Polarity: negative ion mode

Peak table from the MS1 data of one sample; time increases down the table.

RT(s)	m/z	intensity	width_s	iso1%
1026	501.127	1.9e1	6	-
1027	713.178	2.5e1	18	-
1027	325.189	2.3e1	20	-
1027	115.840	3.3e0	8	-
1028	184.865	2.4e1	17	-
1028	926.241	2.3e1	11	-
1028	185.870	1.1e1	6	-
1028	136.892	7.1e0	11	-
1029	926.223	2.3e1	11	-
1029	156.896	9.1e0	28	-
1031	236.818	9.6e0	5	-
1031	320.728	4.1e0	8	-
1032	162.895	1.3e1	5	-
1032	135.906	1.3e1	6	-
1032	132.923	8.1e0	12	-
1033	182.873	4.1e0	10	-
1034	710.577	5.4e0	6	-
1036	234.817	1.1e1	22	-
1036	114.935	9.1e0	5	-
1036	102.934	7.1e0	18	-
1036	594.155	5.1e0	9	-
1037	176.847	1.4e1	14	-
1037	502.139	9.9e0	6	-
1038	926.233	2.4e1	11	-
1038	697.497	8.1e0	8	-
1038	805.623	7.1e0	9	-
1038	461.109	5.1e0	6	-
1039	118.927	1.6e1	9	-
1040	294.178	1.6e1	6	-
1040	501.139	1.6e1	10	-
1040	135.902	1.4e1	11	-
1040	113.991	5.1e0	10	-
1040	256.102	5.1e0	7	-
1041	425.097	1.6e1	9	-
1041	1002.269	1.1e1	6	-
1042	397.227	2.3e1	5	-
1042	169.877	1.3e1	7	-
1042	807.202	3.0e0	6	-
1043	789.214	1.2e1	6	-
1043	180.843	1.1e1	15	-
1043	234.823	9.1e0	15	-
1043	457.330	4.1e0	8	-
1044	198.862	1.3e1	8	-
1044	168.987	5.1e0	18	-
1045	294.186	1.5e1	8	-
1045	681.540	1.2e1	8	-
1045	637.162	1.1e1	12	-
1045	1001.262	8.1e0	5	-
1045	203.858	3.0e0	12	-
1046	182.991	3.1e1	7	-
1046	397.234	1.9e1	13	-
1046	142.881	1.1e1	17	-
1047	178.844	2.7e1	22	-
1047	714.187	1.8e1	8	-
1047	144.882	1.6e1	11	-
1047	219.984	1.6e1	17	-
1048	144.886	2.2e1	28	-
1048	501.136	2.1e1	11	-
1048	425.110	1.5e1	14	-
1048	180.837	1.1e1	8	-
1048	278.981	8.2e0	7	-
1049	167.878	1.3e1	12	-
1049	161.895	1.2e1	9	-
1050	184.865	1.8e1	5	-
1050	118.928	1.4e1	6	-
1050	653.492	8.1e0	7	-
1050	205.861	7.1e0	7	-
1050	270.795	5.1e0	9	-
1050	477.075	5.1e0	6	-
1051	162.893	1.4e1	15	-
1051	176.845	1.4e1	6	-
1051	134.896	1.3e1	30	-
1051	169.989	1.3e1	10	-
1051	125.930	6.1e0	6	-
1051	164.898	6.1e0	12	-
1053	160.899	1.7e1	6	-
1054	136.893	6.1e0	9	-
1056	695.541	1.9e1	12	-
1056	242.820	9.1e0	9	-
1058	325.187	2.2e1	9	-
1060	713.190	2.8e1	8	-
1060	142.886	1.7e1	12	-
1061	144.925	2.3e1	10	-
1061	792.855	1.7e1	7	-
1061	954.795	9.1e0	4	-
1062	129.976	2.5e1	8	-
1062	292.989	1.9e1	8	-
1062	926.221	1.2e1	7	-
1063	604.866	2.0e1	6	-
1064	180.976	2.4e1	6	-
1064	169.877	2.1e1	5	-
1064	157.012	1.9e1	7	-
1064	714.184	1.7e1	8	-
1066	691.525	1.6e1	6	-
1066	295.825	1.1e1	8	-
1066	772.809	9.1e0	5	-
1069	143.900	2.5e1	10	-
1072	879.450	1.3e1	5	-
1074	174.877	2.6e1	9	-
1076	691.630	3.0e1	6	-
1076	656.640	2.9e1	8	-
1076	603.646	2.7e1	6	-
1076	521.703	2.4e1	9	-
1076	508.722	2.3e1	5	-
1076	136.910	1.7e1	9	-
1077	543.706	3.0e1	10	-
1077	614.649	2.3e1	9	-
1077	426.777	1.9e1	9	-
1077	580.668	1.5e1	7	-
1078	338.863	2.7e1	10	-
1078	734.571	2.2e1	12	-
1078	862.502	2.0e1	7	-
1078	721.539	1.9e1	10	-
1078	187.894	1.6e1	8	-
1079	190.884	3.3e1	22	-
1079	730.571	3.0e1	8	-
1079	554.657	2.0e1	6	-
1079	681.602	2.0e1	7	-
1079	340.847	1.5e1	9	-
1079	137.007	1.3e1	6	-
1080	761.519	2.7e1	10	-
1080	184.891	1.8e1	20	-
1080	772.554	1.6e1	10	-
1082	233.821	1.6e1	10	-
1082	776.507	1.2e1	9	-
1083	565.632	3.1e1	8	-
1083	333.769	2.9e1	10	-
1083	391.783	2.7e1	10	-
1083	301.796	2.5e1	9	-
1083	595.602	2.5e1	10	-
1083	214.827	2.2e1	13	-
1083	142.899	2.1e1	8	-
1083	188.890	2.1e1	10	-
1083	230.820	1.7e1	7	-
1083	682.543	1.6e1	10	-
1084	217.824	2.7e1	11	-
1084	145.900	2.4e1	26	-
1084	561.641	2.3e1	13	-
1085	140.902	3.2e1	34	-
1085	362.721	3.2e1	15	-
1085	218.828	3.1e1	18	-
1085	215.828	2.7e1	17	-
1085	709.539	2.6e1	7	-
1085	662.525	2.3e1	12	-
1085	246.812	1.4e1	12	-
1086	446.688	3.1e1	11	-
1086	330.756	2.2e1	8	-
1087	710.522	2.8e1	10	-
1087	299.788	2.7e1	6	-
1087	405.714	2.2e1	16	-
1087	517.603	1.8e1	11	-
1088	216.830	2.7e1	29	-
1088	218.832	2.5e1	8	-
1088	408.709	1.9e1	13	-
1088	220.833	1.6e1	9	-
1088	391.699	1.5e1	12	-
1088	905.391	9.1e0	7	-
1089	451.680	2.1e1	10	-
1089	518.604	2.0e1	6	-
1090	142.897	2.1e1	6	-
1091	250.946	2.8e1	11	-
1091	212.835	1.2e1	9	-
1092	301.788	3.2e1	15	-
1092	187.889	1.6e1	12	-
1093	356.720	1.9e1	10	-
1094	441.690	1.3e1	8	-
1095	261.830	2.1e1	6	-
1095	664.529	1.3e1	9	-
1095	663.506	9.1e0	11	-
1096	298.788	2.3e1	16	-
1096	475.662	9.1e0	7	-
1097	143.897	2.3e1	8	-
1097	148.901	1.7e1	22	-
1097	243.816	1.5e1	10	-
1097	505.624	1.5e1	8	-
1097	259.827	1.3e1	6	-
1098	247.944	2.3e1	14	-
1098	247.818	1.4e1	4	-
1101	366.720	1.3e1	10	-
1101	506.635	1.3e1	7	-
1101	517.584	1.0e1	8	-
1102	479.680	9.1e0	15	-
1103	246.938	3.1e1	21	-
1103	218.832	2.5e1	18	-
1103	450.684	2.0e1	5	-
1103	145.898	1.8e1	27	-
1103	511.619	9.1e0	7	-
1104	217.826	1.9e1	8	-
1104	137.010	1.3e1	23	-
1104	421.719	1.1e1	6	-
1104	220.834	1.1e1	5	-
1105	301.792	2.4e1	15	-
1105	439.679	1.2e1	9	-
1105	434.655	1.0e1	7	-
1106	310.786	3.0e1	16	-
1106	362.719	2.6e1	7	-
1106	144.895	2.3e1	7	-
1106	142.892	1.7e1	7	-
1106	219.831	1.6e1	7	-
1106	247.808	1.1e1	8	-
